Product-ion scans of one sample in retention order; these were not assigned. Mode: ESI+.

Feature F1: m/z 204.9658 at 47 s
121.016 30
127.075 35
144.084 62
146.061 141
147.062 35
159.090 56
169.092 46
170.059 16
181.947 35
188.069 999
189.072 81
204.963 47

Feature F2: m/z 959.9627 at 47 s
386.837 126
409.165 268
430.983 195
466.870 134
681.686 54
686.121 115
957.987 892
959.960 999

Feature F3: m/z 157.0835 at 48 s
140.081 131
157.084 999

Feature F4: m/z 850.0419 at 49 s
212.915 39
225.116 57
227.937 69
244.923 51
245.937 60
247.934 49
248.909 76
317.940 51
319.927 49
328.973 41
357.936 40
359.953 50
471.949 47
488.895 45
516.947 41
543.954 85
611.352 49
675.977 129
789.976 44
808.008 999
809.003 264
817.949 44

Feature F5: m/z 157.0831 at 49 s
95.085 126
157.085 999

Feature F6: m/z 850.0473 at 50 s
227.927 57
245.936 37
246.990 37
248.913 52
319.926 44
369.975 36
427.095 36
432.952 35
523.943 38
543.960 53
563.986 41
565.966 46
566.503 34
583.407 43
595.496 34
675.979 147
808.003 999
808.077 34
809.005 127
809.092 37
809.982 37
850.055 280

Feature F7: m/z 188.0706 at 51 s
97.964 112
128.945 83
143.113 80
144.095 129
159.102 129
163.941 131
171.071 148
181.946 299
188.067 999

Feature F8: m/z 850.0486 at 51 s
185.047 50
245.937 59
247.929 42
254.976 47
258.961 70
297.135 41
319.940 50
320.891 45
348.969 45
359.971 44
419.992 36
439.996 47
491.037 37
523.958 79
544.947 56
635.961 45
675.981 198
808.006 999
808.949 39
808.994 180
810.041 44
850.051 319

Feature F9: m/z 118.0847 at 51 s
118.065 195
118.084 999

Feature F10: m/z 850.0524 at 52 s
221.960 41
236.951 44
237.937 45
248.918 68
254.967 62
258.865 42
320.918 47
348.891 59
348.984 51
364.946 57
367.025 42
431.945 109
451.964 68
471.956 56
543.965 69
563.964 43
655.982 61
675.999 48
695.978 54
808.005 999
809.015 149
850.043 383

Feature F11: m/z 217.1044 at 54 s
116.062 48
141.056 136
157.087 152
184.101 190
189.992 187
195.986 110
217.107 999

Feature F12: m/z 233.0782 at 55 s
179.140 177
204.963 164
233.082 999

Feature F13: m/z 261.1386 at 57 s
107.070 999
132.098 828
225.134 718
238.062 547
243.130 843

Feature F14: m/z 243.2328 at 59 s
97.102 677
101.057 999
201.185 346
209.185 411
223.104 435
225.150 427

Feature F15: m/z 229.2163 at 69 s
101.057 159
116.061 85
121.096 100
147.050 159
183.116 161
186.958 131
187.054 82
197.099 46
227.086 97
229.218 999

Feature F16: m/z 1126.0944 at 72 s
170.060 47
188.072 587
189.072 110
203.052 38
204.138 43
205.095 999
206.106 108
210.112 47
236.965 77
248.914 54
267.156 81
338.106 58
565.983 49
587.948 50
625.250 60
677.967 105
700.863 51
755.898 43
790.004 79
922.008 387
923.002 70
923.036 88

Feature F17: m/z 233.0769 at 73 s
162.997 185
186.034 228
193.926 52
205.035 238
211.026 309
233.075 999

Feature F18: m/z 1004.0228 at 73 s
185.103 93
293.184 60
311.186 107
321.197 45
341.153 134
433.988 70
509.918 68
520.575 109
663.206 66
711.343 64
732.871 58
755.335 66
777.065 84
840.996 117
844.495 115
921.999 144
928.971 53
938.279 84
943.986 999
945.007 142
948.366 56
948.950 53

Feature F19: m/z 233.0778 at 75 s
82.075 206
140.910 231
192.997 161
197.051 74
215.186 145
217.135 45
233.075 999

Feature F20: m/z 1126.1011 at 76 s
188.071 615
189.066 63
190.081 35
205.097 999
205.134 39
206.102 179
207.112 17
267.162 35
280.190 27
413.952 16
453.945 18
543.041 27
563.240 19
760.285 21
790.012 20
794.359 18
921.910 25
922.015 297
922.992 59
923.045 66
943.989 36
1101.426 20

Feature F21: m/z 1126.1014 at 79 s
188.070 424
188.233 27
189.078 115
190.076 38
204.974 30
205.097 999
205.202 17
206.100 162
207.107 20
209.093 30
277.914 25
429.055 39
519.607 19
573.902 25
617.994 48
720.993 19
728.696 19
789.984 50
918.299 18
922.006 389
923.017 37
943.992 26

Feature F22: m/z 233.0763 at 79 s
97.062 111
193.040 82
209.011 116
212.945 111
213.135 102
233.075 999

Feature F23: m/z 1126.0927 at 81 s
80.941 18
89.036 13
159.092 24
188.069 400
189.067 89
205.045 14
205.096 999
206.097 85
207.093 18
321.915 15
342.890 18
355.223 15
393.060 22
433.962 23
677.953 14
789.986 17
790.976 14
922.007 181
923.031 45
944.011 50
944.956 17
1079.137 20

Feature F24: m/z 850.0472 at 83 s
227.926 51
245.934 59
277.952 43
285.169 42
327.183 48
348.975 51
359.943 74
454.934 43
460.997 42
471.959 49
506.828 49
543.961 69
563.967 61
655.981 45
675.996 80
676.986 44
723.849 47
787.962 50
807.996 999
809.001 111
810.029 82
850.053 426

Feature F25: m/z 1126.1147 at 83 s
188.071 403
189.075 24
200.866 13
205.051 15
205.099 999
206.064 16
206.103 128
207.061 29
207.105 17
208.091 15
218.970 22
291.161 15
451.941 17
451.992 22
453.950 15
643.233 15
657.996 18
677.977 28
755.150 17
922.018 218
923.018 80
924.062 40

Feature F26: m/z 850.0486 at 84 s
199.060 36
216.943 39
226.912 44
227.924 66
269.941 45
299.927 92
315.947 34
319.932 60
431.946 71
440.014 39
451.959 36
523.940 62
543.957 75
563.953 81
635.966 46
655.974 43
675.982 115
695.984 45
807.920 51
808.007 999
809.013 103
850.048 289

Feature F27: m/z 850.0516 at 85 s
236.965 33
246.910 42
261.957 36
300.096 34
305.128 40
308.962 36
320.922 52
324.930 35
336.931 39
339.954 36
389.004 37
451.954 37
471.960 42
543.970 63
563.961 62
591.386 67
635.970 48
675.980 123
762.131 43
808.004 999
808.998 94
850.056 336

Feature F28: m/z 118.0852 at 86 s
117.046 195
118.031 312
118.084 999
118.184 132

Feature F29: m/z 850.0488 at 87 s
175.989 34
176.989 36
219.063 38
227.013 44
244.924 42
248.921 49
297.923 36
299.923 113
359.943 68
431.945 36
497.984 52
523.951 51
544.952 37
583.962 49
635.969 41
655.975 61
675.991 48
693.976 37
787.970 35
807.998 999
809.004 166
850.057 315

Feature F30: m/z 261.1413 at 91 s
107.084 680
113.063 428
132.104 999
243.194 420

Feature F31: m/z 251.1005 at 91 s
99.115 165
137.944 85
195.002 269
207.119 236
226.916 236
227.026 240
251.097 999

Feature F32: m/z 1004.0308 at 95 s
84.912 87
310.175 107
375.164 55
413.129 60
436.879 97
507.285 78
565.970 62
638.784 25
658.014 92
668.256 62
669.395 55
713.929 103
775.361 55
789.969 35
810.957 88
902.037 32
922.034 60
943.993 999
945.003 342
945.996 77
946.049 88
972.088 32

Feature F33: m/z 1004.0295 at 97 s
80.949 98
82.941 57
222.964 82
313.059 103
328.862 54
333.207 84
338.966 59
413.293 82
520.031 71
712.717 49
713.358 67
730.747 59
738.034 79
747.075 71
789.983 59
819.647 67
902.985 81
943.919 111
943.999 999
944.999 173
945.992 51
1001.974 87

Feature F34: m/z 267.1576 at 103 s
163.146 215
185.119 999
250.154 419

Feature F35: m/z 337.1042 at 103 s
86.095 57
266.918 57
269.867 32
277.215 46
292.233 33
331.223 95
335.229 120
337.105 999

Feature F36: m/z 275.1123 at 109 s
162.016 32
199.138 101
217.106 60
217.147 98
229.997 42
234.970 57
241.088 43
241.144 70
257.096 88
257.155 140
273.166 55
275.114 999

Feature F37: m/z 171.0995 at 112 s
162.011 171
171.099 999

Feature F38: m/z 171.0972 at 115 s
84.961 105
171.098 999

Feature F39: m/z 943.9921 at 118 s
207.092 642
268.995 999
295.059 582
401.092 403
471.501 552
657.966 701
806.057 448
879.572 343
902.015 611
907.240 358

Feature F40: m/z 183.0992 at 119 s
99.048 715
131.980 680
137.093 517
141.958 594
165.098 999
176.976 362
177.980 732

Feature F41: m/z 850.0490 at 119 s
236.957 69
244.924 36
264.005 53
280.994 48
299.932 60
303.074 46
319.934 53
320.923 39
379.021 42
404.951 44
411.939 79
451.953 65
452.961 43
543.967 52
563.968 80
564.989 42
635.983 78
666.727 46
675.974 131
807.991 999
808.998 165
850.039 419

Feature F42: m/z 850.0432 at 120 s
110.067 34
236.961 44
245.016 37
245.937 52
277.964 62
299.926 37
308.922 41
337.958 40
349.995 40
390.978 34
409.933 41
451.965 37
543.961 101
561.137 34
563.959 52
655.947 39
675.983 190
807.995 999
809.014 47
811.149 34
815.254 44
850.052 211

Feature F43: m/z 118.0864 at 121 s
99.041 248
118.085 999

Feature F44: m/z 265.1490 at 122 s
112.120 230
120.077 186
123.117 197
133.102 167
147.112 186
187.113 305
201.132 241
202.112 301
223.101 245
229.108 119
231.209 137
247.243 446
265.150 999

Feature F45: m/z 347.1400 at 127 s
99.058 120
117.128 141
125.059 314
148.948 100
153.061 216
173.116 118
185.085 999
186.094 83
197.087 120
223.076 83
229.116 183
233.116 128
263.126 85
305.242 93
317.187 60
325.165 130
328.134 40
328.208 35
329.191 120
343.216 100
345.213 70
347.137 168

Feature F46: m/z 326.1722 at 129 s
81.072 110
153.065 99
195.034 93
210.193 89
211.207 99
225.985 77
253.088 93
261.028 108
265.158 127
267.270 96
275.096 70
280.157 240
281.188 94
299.123 84
303.986 72
305.016 81
306.006 79
309.158 65
310.169 84
310.318 98
311.133 108
326.171 999

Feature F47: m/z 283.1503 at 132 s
109.099 151
123.116 135
148.096 43
167.068 120
178.057 139
189.169 144
192.180 135
205.190 96
219.208 79
223.102 144
225.217 144
225.233 214
243.226 264
244.236 159
247.098 101
247.241 240
254.227 79
264.100 86
265.143 255
265.216 96
265.256 159
283.151 999

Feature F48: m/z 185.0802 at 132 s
125.061 44
127.076 76
153.057 194
154.070 109
155.062 94
170.064 157
171.062 115
185.084 999

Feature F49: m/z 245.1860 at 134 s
86.100 172
135.083 125
162.995 34
182.155 25
185.079 61
190.958 83
193.000 108
211.137 51
242.091 108
245.183 999

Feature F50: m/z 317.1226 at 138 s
105.035 209
107.044 215
129.101 215
153.055 224
167.074 224
169.049 199
181.082 162
185.078 290
194.057 613
197.079 999
209.077 349
213.165 168
219.095 442
219.137 184
221.089 187
227.091 681
228.094 184
236.070 224
253.094 152
264.102 184
281.102 268
283.165 193

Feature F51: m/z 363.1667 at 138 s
87.038 82
125.099 47
157.108 79
163.078 65
195.080 26
195.117 46
214.169 66
232.121 86
249.877 22
299.131 51
299.185 48
305.152 157
305.224 34
309.109 58
313.103 40
319.129 56
333.119 47
345.173 79
358.862 43
361.198 136
363.161 999

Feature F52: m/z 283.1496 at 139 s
95.082 741
133.087 635
139.105 717
167.180 564
185.150 788
191.177 647
196.210 494
237.227 729
240.245 623
243.141 858
243.229 999
244.245 847
251.728 482
252.054 799
261.042 588
261.245 552
265.144 905
265.174 705
267.091 964
269.259 823
281.143 811
281.166 635

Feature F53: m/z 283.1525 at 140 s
123.080 103
139.110 138
167.104 81
199.169 85
210.125 78
214.192 161
225.227 122
233.244 128
238.222 112
243.226 175
261.200 95
265.141 103
265.187 97
265.243 78
267.153 116
271.092 72
271.154 39
281.135 78
281.261 58
283.150 999

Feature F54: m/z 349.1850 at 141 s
188.118 143
212.080 124
221.063 146
226.098 106
249.193 289
254.088 141
259.074 180
263.146 180
275.165 87
303.027 121
305.783 35
310.274 126
311.122 260
319.210 40
330.170 220
331.194 114
347.145 64
349.186 999

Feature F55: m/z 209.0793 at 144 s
97.103 348
147.125 384
165.074 244
165.167 294
173.098 276
175.119 339
190.140 321
209.081 999

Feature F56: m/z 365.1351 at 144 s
87.039 159
139.035 109
162.091 261
183.080 134
201.126 122
217.131 184
226.143 103
228.096 97
231.069 178
235.105 225
251.162 111
255.041 206
260.188 145
267.158 192
273.266 136
283.127 109
293.171 186
315.165 164
317.202 145
344.173 106
347.137 114
365.130 999

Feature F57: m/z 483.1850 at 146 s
91.050 66
165.088 68
193.063 65
199.070 78
205.053 78
239.236 50
251.122 57
281.064 55
293.181 34
297.108 37
299.064 50
303.178 46
319.077 37
322.174 78
339.129 56
373.876 45
441.088 40
468.205 73
481.163 64
481.202 45
481.258 999
483.178 556

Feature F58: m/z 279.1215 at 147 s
86.094 187
120.079 82
192.076 93
208.143 109
211.057 80
218.101 96
227.055 89
237.115 132
243.161 89
277.093 78
279.122 999

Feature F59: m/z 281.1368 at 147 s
86.099 341
95.087 245
107.087 241
149.095 111
150.031 191
153.095 191
159.112 184
163.161 245
165.082 172
181.168 249
188.110 107
194.118 241
196.958 180
209.186 191
259.893 165
265.135 302
265.265 226
279.117 727
281.135 999

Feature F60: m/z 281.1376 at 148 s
121.085 553
151.106 836
161.098 999
167.085 675
176.115 958
213.025 823
219.211 715
223.093 971
229.192 513
234.099 270
237.224 836
245.026 931
260.134 702
263.056 472
263.093 486
263.239 796
265.251 756
279.171 836

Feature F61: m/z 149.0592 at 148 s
91.057 198
149.058 999

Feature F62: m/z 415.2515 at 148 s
89.059 377
147.100 283
173.064 261
177.115 313
216.120 257
217.053 197
217.157 309
220.092 167
273.079 47
276.147 189
284.180 304
291.147 210
349.187 219
360.245 214
368.124 141
375.225 133
392.120 103
399.189 171
413.228 339
415.249 999

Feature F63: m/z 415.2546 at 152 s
133.087 200
146.084 122
177.111 126
185.091 131
201.002 83
221.141 91
227.183 100
237.096 62
267.156 126
279.122 50
283.183 64
361.246 60
371.232 143
382.225 86
385.179 36
395.193 64
397.200 76
400.243 95
412.248 90
413.199 71
413.261 154
415.259 999

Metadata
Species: Homo sapiens
Instrument: maXis
Preparation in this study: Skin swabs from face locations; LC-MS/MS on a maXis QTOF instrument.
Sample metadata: material: facial skin swab; treatment: Colgate facial cleanser; time: day 14, 24 hours after use
Project: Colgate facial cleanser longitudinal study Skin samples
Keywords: Facial cleanser, skin, temporal
MassIVE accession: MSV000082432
